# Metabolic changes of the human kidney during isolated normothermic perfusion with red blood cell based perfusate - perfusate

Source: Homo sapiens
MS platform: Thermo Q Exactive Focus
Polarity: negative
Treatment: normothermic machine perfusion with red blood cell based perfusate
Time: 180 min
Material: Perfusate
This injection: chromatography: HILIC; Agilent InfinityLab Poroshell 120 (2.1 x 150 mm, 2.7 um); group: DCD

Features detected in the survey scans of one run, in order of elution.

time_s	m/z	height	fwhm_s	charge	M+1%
720	801.815	6.1e4	4	-	-
720	138.020	5.6e4	20	-	-
720	149.009	5.3e4	5	-	-
721	149.071	4.3e4	3	-	-
721	241.217	6.4e4	7	-	-
721	119.000	5.1e4	11	-	-
722	393.856	9.3e4	9	-	-
722	809.804	9.0e4	8	-	-
722	351.091	9.2e4	8	-	-
722	394.857	5.1e4	6	-	-
722	428.102	4.6e4	2	-	-
722	122.023	3.9e4	8	-	-
723	121.039	2.2e5	671	-	-
723	306.875	1.9e5	12	-	-
723	168.050	8.3e4	11	-	-
723	131.071	5.6e4	16	-	-
723	140.986	4.6e4	7	-	-
723	312.856	4.6e4	5	-	-
723	76.979	9.6e4	10	-	-
723	111.000	6.3e4	15	-	-
723	85.999	4.0e4	4	-	-
723	327.838	3.9e4	2	-	-
723	721.823	1.2e5	8	-	-
724	157.087	7.8e4	7	-	-
724	315.253	4.1e4	3	-	-
724	486.853	3.4e4	7	-	-
724	445.034	9.4e4	7	-	-
724	350.738	8.0e4	2	-	-
724	254.370	6.4e4	3	-	-
724	119.069	5.9e4	15	-	-
724	117.056	3.5e4	11	-	-
724	79.966	3.4e4	4	-	-
725	167.057	1.0e5	29	-	-
725	652.820	7.7e4	10	-	-
725	162.982	7.6e4	26	-	-
725	114.056	3.0e4	8	-	-
725	740.801	1.8e5	10	-	-
725	171.139	8.4e4	2	-	-
725	268.938	3.3e4	2	-	-
726	414.979	1.6e5	11	-	-
726	565.843	6.2e4	12	-	-
726	545.862	3.7e4	5	-	-
726	307.876	1.6e5	14	1	27
726	241.012	9.5e4	14	-	-
726	897.782	7.2e4	10	-	-
726	129.092	6.9e4	18	-	-
726	187.107	7.8e4	13	-	-
727	125.900	5.6e4	9	-	-
727	224.095	5.2e4	5	-	-
727	111.020	4.4e4	24	-	-
727	139.080	3.2e4	8	-	-
727	828.780	7.4e4	8	-	-
727	234.378	4.7e4	7	-	-
728	115.007	2.7e5	5	-	-
728	797.888	5.6e4	13	-	-
728	96.960	4.4e4	10	-	-
728	778.755	9.4e4	11	-	-
728	633.842	8.1e4	9	-	-
728	163.024	6.1e4	3	-	-
728	916.760	6.1e4	12	-	-
728	147.066	4.8e4	5	-	-
729	566.839	1.4e5	14	-	-
729	128.951	5.3e4	13	-	-
729	430.832	4.4e4	8	-	-
729	241.217	4.0e4	2	-	-
729	75.008	3.3e4	6	-	-
729	342.316	9.2e4	10	-	-
729	168.980	5.5e4	6	-	-
729	176.654	4.8e4	5	-	-
729	444.795	4.5e4	7	-	-
729	366.044	4.4e4	7	-	-
729	398.913	3.9e4	7	-	-
729	151.051	3.0e4	2	-	-
730	174.899	1.3e5	5	-	-
730	159.992	9.1e4	22	-	-
730	182.093	8.9e4	3	-	-
730	351.098	7.3e4	11	-	-
730	350.738	4.9e4	3	-	-
730	410.845	4.1e4	10	-	-
730	604.794	6.0e4	11	-	-
730	156.012	4.4e4	3	-	-
730	157.043	6.3e4	8	-	-
730	370.865	3.0e4	4	-	-
731	182.093	7.3e4	2	-	-
731	274.937	4.3e4	14	-	-
731	675.960	7.9e4	16	-	-
731	205.159	5.9e4	2	-	-
731	196.895	5.3e4	3	-	-
731	212.996	3.7e4	3	-	-
731	151.039	3.3e4	2	-	-
731	213.916	2.0e5	15	-	-
731	276.972	9.2e4	10	-	-
731	175.015	7.9e4	2	-	-
731	621.929	6.5e4	8	-	-
731	149.072	6.4e4	11	-	-
731	123.989	5.4e4	15	-	-
731	119.976	4.5e4	11	-	-
731	741.801	4.0e4	5	-	-
731	294.902	3.8e4	5	-	-
731	79.966	3.7e4	10	-	-
731	759.779	3.2e4	6	-	-
732	175.003	9.1e4	2	-	-
732	177.964	6.2e4	3	-	-
732	160.968	4.5e4	3	-	-
732	809.804	4.0e4	4	-	-
732	150.002	3.4e4	3	-	-
732	120.012	3.3e4	3	-	-
732	583.818	5.2e4	5	-	-
732	163.024	3.4e4	2	-	-
732	954.713	3.1e4	3	-	-
732	140.011	3.0e4	10	-	-
732	116.959	6.0e4	12	-	-
732	671.798	5.7e4	3	-	-
732	427.835	5.4e4	8	-	-
732	386.051	3.2e4	6	-	-
732	79.957	3.1e4	3	-	-
733	214.916	1.8e5	15	-	-
733	174.907	1.5e5	7	-	-
733	103.003	9.4e4	21	-	-
733	501.000	5.9e4	10	-	-
733	125.900	4.6e4	3	-	-
733	452.936	4.4e4	11	-	-
733	290.934	3.8e4	7	-	-
733	288.083	3.6e4	5	-	-
733	96.977	3.5e4	12	-	-
733	139.000	5.0e4	6	-	-
733	274.931	2.0e5	14	-	-
733	428.830	1.7e5	12	-	-
733	115.040	1.5e5	56	-	-
733	123.902	1.1e5	25	-	-
733	76.979	8.6e4	14	-	-
733	445.079	7.8e4	10	-	-
733	296.873	6.4e4	9	-	-
733	196.895	6.0e4	4	-	-
733	597.973	3.8e4	12	-	-
733	394.872	3.7e4	7	-	-
733	313.355	3.4e4	2	-	-
733	311.168	3.3e4	3	-	-
733	116.978	3.2e4	7	-	-
734	312.868	1.1e5	8	-	-
734	327.839	6.1e4	3	-	-
734	172.958	5.9e4	6	-	-
734	154.965	4.5e4	2	-	-
734	96.986	2.9e4	10	-	-
734	175.015	2.8e5	1	-	-
734	290.889	2.1e5	13	-	-
734	158.994	1.9e5	18	-	-
734	408.866	9.8e4	10	-	-
734	346.855	9.3e4	11	-	-
734	348.844	7.0e4	9	-	-
734	325.183	3.6e4	8	-	-
734	311.892	7.7e4	11	-	-
734	111.947	5.0e4	25	-	-
734	248.973	4.6e4	9	-	-
734	759.778	3.4e4	3	-	-
734	486.854	3.0e4	2	-	-
735	273.937	1.1e5	15	-	-
735	123.021	1.1e5	28	-	-
735	250.868	1.0e5	12	-	-
735	640.750	7.8e4	11	-	-
735	466.786	5.5e4	10	-	-
735	134.894	4.0e4	9	-	-
735	256.966	3.9e4	4	-	-
735	384.055	2.1e5	13	1	14
735	464.787	2.0e5	11	-	-
735	139.994	6.5e4	14	-	-
735	140.986	5.0e4	13	-	-
735	560.775	3.3e4	3	-	-
735	75.009	2.9e4	5	-	-
735	254.967	2.7e5	13	-	-
735	258.917	6.3e4	15	-	-
735	245.015	5.0e4	13	-	-
735	264.960	5.0e4	14	-	-
735	119.069	4.9e4	5	-	-
735	351.094	4.6e4	2	-	-
735	253.217	4.6e4	11	-	-
735	406.876	3.2e4	3	-	-
735	482.032	3.1e4	7	-	-
735	315.253	2.9e4	5	-	-
735	364.055	2.8e4	2	-	-
736	114.980	2.7e5	14	-	-
736	174.891	2.5e5	2	-	-
736	139.975	1.1e5	12	-	-
736	212.957	1.1e5	10	-	-
736	386.034	6.4e4	8	-	-
736	281.248	4.7e4	23	-	-
736	265.147	4.5e4	2	-	-
736	272.879	4.4e4	14	-	-
736	678.705	3.9e4	5	-	-
736	156.012	4.5e4	8	-	-
736	344.818	3.7e4	7	-	-
736	350.746	3.6e4	4	-	-
736	194.946	7.9e4	12	-	-
736	343.820	6.5e4	7	-	-
736	125.900	4.7e4	4	-	-
736	144.974	4.1e4	4	-	-
737	287.397	8.3e4	7	-	-
737	501.995	7.4e4	6	-	-
737	430.298	5.7e4	12	-	-
737	309.899	4.5e4	15	-	-
